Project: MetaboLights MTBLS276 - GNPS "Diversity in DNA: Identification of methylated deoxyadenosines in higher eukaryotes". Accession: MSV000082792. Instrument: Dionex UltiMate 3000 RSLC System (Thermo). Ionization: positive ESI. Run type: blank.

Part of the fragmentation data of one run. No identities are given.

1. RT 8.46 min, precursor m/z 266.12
m/z 98.984  100; 132.065  46; 144.063  40; 89.060  36; 104.070  35; 122.081  26; 134.081  24; 100.076  24; 226.002  22; 224.006  14.

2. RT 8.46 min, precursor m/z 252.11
m/z 211.977  100; 104.070  58; 146.081  47; 59.049  25; 128.071  22; 148.078  21; 204.103  20; 123.080  16; 123.041  13; 195.101  7.

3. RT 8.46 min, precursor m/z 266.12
m/z 98.984  100; 132.066  44; 144.063  30; 89.059  29; 104.070  26; 226.002  26; 122.081  22; 123.080  18; 109.101  17; 169.086  10.

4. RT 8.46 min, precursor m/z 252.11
m/z 211.977  100; 104.071  93; 146.081  66; 148.077  41; 59.049  40; 204.103  31; 128.070  26; 123.080  24; 56.050  18; 123.042  11.

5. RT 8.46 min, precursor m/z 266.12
m/z 98.984  100; 132.065  56; 104.071  44; 89.060  36; 122.081  36; 100.076  33; 226.002  31; 144.063  27; 73.028  24; 121.101  14.

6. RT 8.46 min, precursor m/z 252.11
m/z 104.071  100; 211.977  99; 146.081  78; 59.049  38; 148.077  34; 204.104  28; 123.080  22; 195.101  20; 128.071  20; 123.042  18.

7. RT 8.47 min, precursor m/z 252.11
m/z 104.071  100; 146.081  94; 211.977  72; 59.049  32; 128.070  30; 204.104  28; 148.077  28; 123.042  23; 109.101  22; 123.080  21.

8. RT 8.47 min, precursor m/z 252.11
m/z 211.977  100; 104.071  98; 146.081  76; 59.049  37; 128.070  25; 123.080  24; 148.077  23; 204.104  20; 167.055  17; 123.041  11.

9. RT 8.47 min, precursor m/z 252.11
m/z 211.977  100; 104.070  89; 146.081  83; 128.071  37; 59.049  35; 148.078  29; 123.080  25; 204.104  22; 56.050  11; 193.084  11.

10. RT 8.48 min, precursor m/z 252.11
m/z 211.977  100; 104.070  80; 146.081  71; 59.049  37; 148.078  30; 128.071  24; 204.103  20; 123.080  19; 56.050  17; 123.041  16.

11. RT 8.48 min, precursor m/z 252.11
m/z 211.977  100; 104.070  79; 146.081  64; 59.049  32; 148.078  29; 123.080  20; 128.070  20; 204.103  19; 57.034  14; 123.042  14.

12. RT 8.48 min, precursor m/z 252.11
m/z 104.070  100; 211.977  94; 146.081  88; 59.049  42; 148.077  38; 123.080  23; 204.104  22; 128.070  21; 167.056  17; 123.042  16.
